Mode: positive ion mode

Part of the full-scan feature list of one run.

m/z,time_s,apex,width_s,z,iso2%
344.220,298,5.8e3,2,-,-
126.992,298,3.8e3,6,-,-
278.027,298,2.7e3,48,-,-
597.363,298,2.9e3,3,-,-
614.180,298,3.1e3,4,-,-
288.291,299,1.4e4,3,1,-
245.080,299,4.2e3,3,-,-
385.304,299,4.2e3,2,-,-
272.936,300,6.8e3,3,-,-
414.301,300,7.2e3,3,1,-
255.010,300,2.7e3,8,-,-
188.919,301,9.4e3,2,-,-
231.909,301,7.5e3,23,-,-
100.111,301,4.0e3,1,-,-
280.094,301,3.2e3,4,-,-
167.012,301,1.6e4,125,-,-
272.933,301,7.9e3,19,-,-
389.312,301,6.8e3,2,-,-
255.945,301,1.3e4,134,-,-
158.961,301,8.5e3,119,-,-
367.332,301,3.3e3,3,-,-
218.151,302,4.5e3,145,-,-
282.903,302,3.4e3,9,-,-
256.954,302,2.8e3,5,-,-
272.257,302,1.1e4,3,-,-
260.238,302,3.3e3,2,-,-
239.966,303,7.1e3,5,-,-
184.003,304,1.2e4,252,-,-
494.315,304,2.8e3,2,1,-
443.234,305,3.1e3,3,1,-
219.899,306,2.9e3,9,-,-
535.205,306,1.3e4,2,1,103
318.106,306,9.2e3,3,1,50
255.013,308,2.7e3,6,-,-
219.896,309,2.8e3,1,-,-
214.252,309,1.1e4,3,-,-
327.008,309,2.9e3,3,-,-
239.969,310,8.2e3,3,-,-
348.990,310,5.5e3,4,-,-
350.988,310,5.4e3,4,-,-
329.002,310,3.2e3,4,-,-
257.975,310,2.7e3,5,-,-
399.770,310,2.9e3,38,-,-
229.142,310,3.1e3,17,-,-
255.013,310,2.7e3,2,-,-
419.240,311,3.8e3,2,-,-
327.178,311,3.2e3,2,-,-
256.299,312,6.7e3,3,-,-
256.302,312,5.7e3,3,-,-
289.104,312,3.0e3,3,-,-
288.291,312,7.3e3,3,-,-
229.142,313,2.7e3,1,-,-
228.267,313,5.0e3,4,-,-
126.992,314,4.1e3,7,-,-
169.046,314,2.8e3,79,-,-
229.139,316,2.9e3,4,-,-
242.285,316,2.8e3,3,-,-
272.933,316,6.9e3,2,-,-
219.899,316,2.9e3,4,-,-
847.251,317,5.2e3,3,-,-
238.216,317,5.2e3,3,-,-
839.462,317,1.0e4,3,-,-
839.660,317,9.0e3,3,-,-
839.258,317,8.6e3,3,1,-
847.051,317,6.1e3,3,-,-
846.846,317,5.0e3,3,1,-
847.451,317,4.1e3,3,-,-
839.064,317,4.0e3,3,-,-
840.065,317,3.4e3,3,-,-
844.058,317,2.7e3,3,-,-
839.862,317,6.4e3,3,-,-
236.999,317,4.1e3,14,-,-
219.896,318,2.9e3,5,-,-
282.907,318,3.3e3,10,-,-
272.933,319,7.7e3,7,-,-
174.127,319,1.9e4,3,1,-
298.276,319,3.6e3,3,-,-
229.142,319,2.9e3,2,-,-
185.115,320,5.8e3,125,-,-
209.190,320,3.8e3,5,-,-
324.236,321,1.3e4,2,1,-
168.027,321,3.9e3,2,-,-
167.549,322,4.0e3,119,-,-
126.989,322,3.9e3,15,-,-
272.936,322,7.4e3,5,-,-
286.272,324,5.4e3,3,1,-
282.903,324,3.4e3,8,-,-
256.954,324,3.1e3,34,-,-
453.167,325,6.9e3,3,1,-
415.211,325,6.5e3,3,1,-
514.316,325,2.9e3,3,1,-
461.270,325,4.6e3,2,-,-
429.368,326,1.9e4,2,1,-
346.198,326,1.5e4,3,1,-
627.532,326,3.6e3,60,-,-
521.219,327,6.8e3,2,1,-
538.204,327,3.9e3,3,-,-
147.035,327,3.3e3,40,-,-
325.138,327,1.3e4,2,1,-
159.076,327,1.2e4,2,-,-
307.128,327,1.2e4,2,1,-
482.323,327,9.5e3,2,1,-
230.122,327,8.3e3,2,2,-
521.214,327,7.9e3,3,1,-
459.635,327,6.8e3,2,-,-
231.907,327,5.1e3,7,-,-
247.115,327,3.2e3,2,-,-
603.534,328,3.2e3,118,-,-
288.200,329,1.1e4,4,1,-
239.969,329,6.7e3,4,-,-
337.233,329,4.8e3,5,-,-
168.023,329,3.4e3,7,-,-
293.209,329,5.6e3,4,1,-
468.308,330,1.5e4,3,1,-
73.532,330,4.0e3,126,-,-
253.633,330,3.7e3,3,-,-
104.108,330,3.0e3,3,-,-
457.230,330,7.2e3,2,-,-
318.878,331,9.5e3,1,-,-
231.910,331,7.7e3,3,-,-
316.052,331,6.7e3,2,-,-
77.039,331,4.1e3,2,-,-
100.113,331,3.8e3,1,-,-
273.955,331,3.7e3,40,-,-
216.950,331,3.2e3,107,-,-
539.208,331,1.0e4,3,1,-
239.966,331,7.8e3,11,-,-
151.035,331,6.4e3,124,-,-
310.235,331,6.3e3,2,-,-
126.994,331,4.5e3,3,-,-
300.288,332,5.7e3,3,-,-
531.266,332,5.4e3,2,-,-
399.770,332,3.1e3,20,-,-
219.896,332,2.8e3,11,-,-
272.200,333,1.0e4,2,-,-
272.936,334,7.1e3,3,-,-
459.377,334,5.3e3,3,1,-
126.991,334,4.1e3,8,-,-
129.979,334,3.4e3,34,-,-
231.907,334,5.1e3,26,-,-
272.933,334,7.5e3,9,-,-
236.999,334,3.8e3,11,-,-
288.200,335,1.5e4,3,1,-
229.142,335,3.3e3,14,-,-
455.385,335,7.3e3,3,1,-
426.261,336,7.5e3,3,1,-
237.002,336,3.8e3,4,-,-
312.292,336,4.0e3,2,1,-
382.317,337,1.2e4,3,1,-
175.131,337,5.8e3,3,-,-
295.607,337,5.9e3,3,2,-
790.555,337,3.0e3,52,-,-
450.293,337,2.7e3,3,-,-
375.215,337,2.7e3,3,-,-
490.290,337,1.9e4,3,1,-
552.261,337,1.0e4,2,1,-
262.637,337,7.7e3,3,-,-
468.531,337,5.7e3,2,-,-
569.250,337,3.9e3,3,-,-
149.061,337,2.7e3,2,-,-
492.306,338,4.3e3,3,1,-
786.598,338,3.4e3,15,-,-
263.201,338,2.0e4,3,-,-
399.767,338,3.3e3,5,-,-
627.541,339,3.3e3,5,-,-
437.197,339,3.1e3,2,-,-
125.083,339,3.0e3,15,-,-
452.275,340,6.8e3,3,1,-
311.257,340,4.2e3,3,-,-
500.277,340,3.8e3,3,1,-
350.253,340,4.7e3,5,1,-
282.903,340,3.1e3,3,-,-
282.907,341,3.1e3,10,-,-
384.294,341,2.8e3,3,-,-
542.322,341,6.3e3,3,-,-
516.307,341,3.7e3,3,-,-
239.966,342,6.9e3,4,-,-
316.321,342,4.3e3,3,-,-
476.277,343,3.9e3,3,1,-
126.989,343,3.9e3,31,-,-
284.292,343,1.3e4,3,-,-
322.270,343,1.2e4,3,1,-
272.936,343,7.3e3,3,-,-
252.269,343,7.1e3,3,1,-
264.268,343,5.9e3,3,-,-
229.142,343,3.1e3,5,-,-
278.638,344,7.5e3,3,-,-
370.351,344,5.0e3,14,-,-
149.060,344,6.3e3,3,-,-
282.903,344,2.8e3,2,-,-
165.991,344,2.7e3,2,-,-
126.993,345,3.7e3,3,-,-
625.247,345,2.8e3,3,-,-
358.169,346,5.3e3,3,-,-
445.340,346,3.5e3,4,-,-
416.338,346,1.8e4,3,1,-
363.147,346,3.5e3,3,1,-
125.086,346,3.0e3,8,-,-
245.615,346,1.3e4,3,-,-
474.256,346,9.4e3,3,-,-
490.222,346,8.7e3,3,1,-
434.267,346,6.5e3,3,1,-
311.258,346,6.3e3,3,1,-
410.265,346,3.5e3,2,1,-
447.180,347,1.2e4,3,1,-
325.196,347,4.2e3,3,-,-
174.130,347,2.8e3,2,-,-
242.282,347,6.8e3,4,-,-
374.317,347,4.4e3,4,-,-
258.650,348,7.6e3,4,2,-
275.644,348,7.5e3,4,-,-
300.629,348,4.6e3,4,1,-
317.111,348,3.9e3,3,2,-
457.231,348,2.8e3,3,-,-
308.616,348,1.3e4,3,2,-
595.267,348,7.2e3,3,1,-
300.624,348,4.8e3,3,1,-
476.313,348,4.7e3,4,1,-
478.290,348,4.1e3,5,-,-
513.297,348,4.0e3,2,2,-
562.300,348,3.4e3,3,1,-
532.278,348,3.3e3,2,-,-
398.317,348,3.5e3,3,1,-
258.278,349,7.7e3,2,1,-
304.300,350,1.3e4,3,1,-
482.326,350,1.1e4,3,1,-
277.236,350,7.6e3,3,-,-
370.350,350,5.3e3,3,-,-
236.999,350,3.9e3,20,-,-
322.294,351,4.7e3,2,1,-
325.197,351,5.4e3,3,-,-
366.320,351,3.4e3,3,-,-
321.262,352,1.8e4,3,-,-
527.131,352,7.5e3,3,1,12
256.299,352,4.5e3,3,1,-
511.155,352,1.2e4,4,1,-
330.300,352,5.3e3,3,1,-
303.305,352,3.8e3,3,-,-
494.554,353,6.2e3,2,-,-
284.295,353,5.8e3,2,-,-
478.293,353,1.1e4,3,1,8
337.271,353,5.3e3,3,-,-
229.139,353,3.1e3,16,-,-
579.282,353,3.1e3,4,1,-
415.353,353,1.3e4,3,1,-
361.272,354,9.0e3,4,1,-
568.341,354,4.3e3,3,1,-
497.196,354,3.8e3,3,-,-
524.272,354,3.0e3,3,1,-
200.199,354,2.8e3,2,-,-
542.321,354,8.2e3,2,1,-
239.966,354,6.8e3,2,-,-
270.625,354,3.8e3,2,-,-
604.292,354,3.7e3,3,1,-
321.622,354,2.7e3,3,-,-
279.647,355,1.9e4,3,2,-
291.646,355,1.3e4,3,2,-
566.322,355,4.4e3,2,-,-
291.196,356,4.9e3,3,-,-
440.275,356,4.9e3,3,1,-
442.353,357,4.7e3,4,-,-
225.911,357,3.4e3,105,-,-
129.979,357,3.0e3,31,-,-
282.907,357,2.8e3,3,-,-
566.276,357,6.3e3,3,1,-
269.643,357,5.3e3,3,2,-
302.615,357,4.6e3,3,2,-
414.757,357,2.8e3,39,-,-
504.304,358,1.2e4,4,1,-
231.907,358,3.8e3,2,-,-
627.540,358,3.0e3,2,-,-
790.558,358,2.9e3,29,1,-
521.201,358,2.7e3,3,-,-
527.302,358,8.0e3,3,-,-
521.195,358,3.0e3,2,-,-
398.326,359,7.9e3,5,1,-
570.282,359,3.4e3,4,1,-
303.648,359,1.5e4,3,2,-
400.334,359,5.1e3,2,1,-
455.188,359,4.0e3,3,1,-
302.213,359,3.2e3,4,-,-
125.083,359,3.0e3,6,-,-
262.637,359,2.7e3,3,-,-
473.196,360,1.7e4,3,1,6
479.186,360,1.6e4,3,1,-
497.197,360,1.5e4,3,1,-
258.623,360,1.4e4,3,2,-
270.625,360,1.3e4,3,2,-
524.273,360,1.3e4,3,1,-
500.272,360,1.2e4,2,1,-
516.238,360,9.5e3,3,1,-
540.242,360,9.1e3,3,-,-
337.272,360,8.7e3,3,1,-
590.320,360,8.0e3,3,1,-
460.280,360,6.5e3,2,1,-
603.293,360,1.8e4,4,-,-
659.249,360,9.8e3,4,1,-
361.272,360,8.4e3,3,1,-
484.279,360,5.9e3,2,1,-
262.633,360,3.3e3,2,-,-
349.102,360,2.9e3,5,2,-
643.281,360,9.1e3,4,1,51
457.399,360,8.7e3,3,1,-
508.339,360,2.8e3,4,-,-
316.056,361,9.9e3,2,-,-
101.950,361,8.6e3,1,-,-
100.112,361,3.8e3,2,-,-
177.112,361,2.7e3,3,-,-
314.305,361,1.3e4,3,1,-
330.125,361,1.1e4,4,2,-
483.246,361,1.0e4,2,-,-
279.092,361,8.7e3,54,-,-
530.286,361,4.9e3,3,2,-
582.299,361,4.7e3,2,-,-
782.565,361,4.4e3,19,1,-
437.375,361,3.4e3,3,-,-
518.289,361,2.9e3,3,2,-
271.656,361,1.9e4,3,2,-
321.624,361,1.8e4,3,2,-
544.577,361,1.6e4,2,-,-
628.293,361,1.5e4,3,1,-
520.752,361,1.4e4,2,-,-
621.284,361,1.2e4,3,1,-
539.314,361,1.2e4,2,2,-
551.313,361,1.0e4,2,2,-
558.293,361,9.8e3,2,1,-
283.657,361,7.5e3,2,2,-
333.621,361,7.3e3,3,2,-
313.634,361,7.2e3,3,2,-
627.296,361,6.8e3,2,-,-
588.312,361,4.8e3,3,1,-
507.247,361,3.9e3,2,-,-
281.645,361,3.7e3,2,-,-
319.194,361,3.5e3,4,-,-
308.622,361,3.1e3,3,-,-
342.117,361,2.9e3,4,-,-
327.077,362,4.3e3,3,1,-
325.633,362,2.8e3,4,2,-
436.281,362,6.2e3,5,-,-
364.318,363,6.3e3,3,1,-
370.356,363,6.4e3,26,-,-
237.002,364,3.2e3,4,-,-
236.999,364,3.4e3,4,-,-
289.153,364,3.5e3,3,-,-
627.533,364,3.1e3,10,-,-
149.081,364,2.7e3,31,-,-
289.156,364,3.6e3,2,-,-
256.954,364,2.7e3,13,-,-
81.521,365,1.9e4,122,-,-
217.104,365,2.9e3,2,-,-
61.008,365,6.3e3,127,-,-
330.336,365,8.4e3,3,1,-
231.907,365,4.2e3,16,-,-
282.907,365,3.0e3,6,-,-
133.063,365,2.8e3,61,-,-
448.341,366,1.9e4,3,1,-
466.292,366,1.1e4,3,1,-
239.966,366,6.4e3,15,1,-
386.326,366,5.7e3,3,1,-
473.197,366,2.9e3,3,1,-
177.952,367,2.8e3,3,-,-
272.933,367,6.6e3,19,-,-
424.342,367,1.4e4,2,1,-
235.169,367,1.2e4,3,1,-
273.646,368,1.1e4,4,-,-
530.321,368,4.8e3,4,-,-
504.308,368,6.5e3,3,1,-
363.288,368,5.4e3,4,-,-
528.307,368,8.5e3,3,1,-
492.242,369,4.2e3,3,-,-
376.334,369,3.3e3,3,-,-
246.623,369,1.0e4,3,2,-
370.351,369,6.4e3,4,-,-
449.198,369,4.3e3,3,1,-
546.354,369,1.9e4,3,1,-
570.355,369,1.6e4,3,1,-
286.310,369,6.3e3,3,1,-
292.656,369,5.9e3,3,2,-
304.654,369,5.5e3,3,2,-
279.229,370,9.6e3,3,-,-
568.337,370,4.0e3,3,1,-
268.301,370,3.0e3,4,-,-
462.298,370,1.0e4,3,1,-
515.313,370,1.3e4,2,2,-
301.635,370,7.5e3,3,2,-
459.247,370,6.4e3,3,-,-
564.313,370,5.5e3,3,1,-
295.195,370,4.1e3,4,-,-
318.621,370,3.5e3,3,-,-
499.344,370,3.1e3,3,-,-
518.555,370,2.8e3,2,-,-
309.623,370,2.1e4,3,2,-
240.099,370,1.2e4,3,1,-
597.282,370,1.2e4,3,1,-
534.294,370,1.2e4,2,1,12
478.327,370,1.1e4,3,-,-
603.298,370,1.0e4,3,-,-
496.745,370,1.0e4,2,-,-
336.220,370,1.0e4,3,1,-
280.170,370,6.0e3,3,-,-
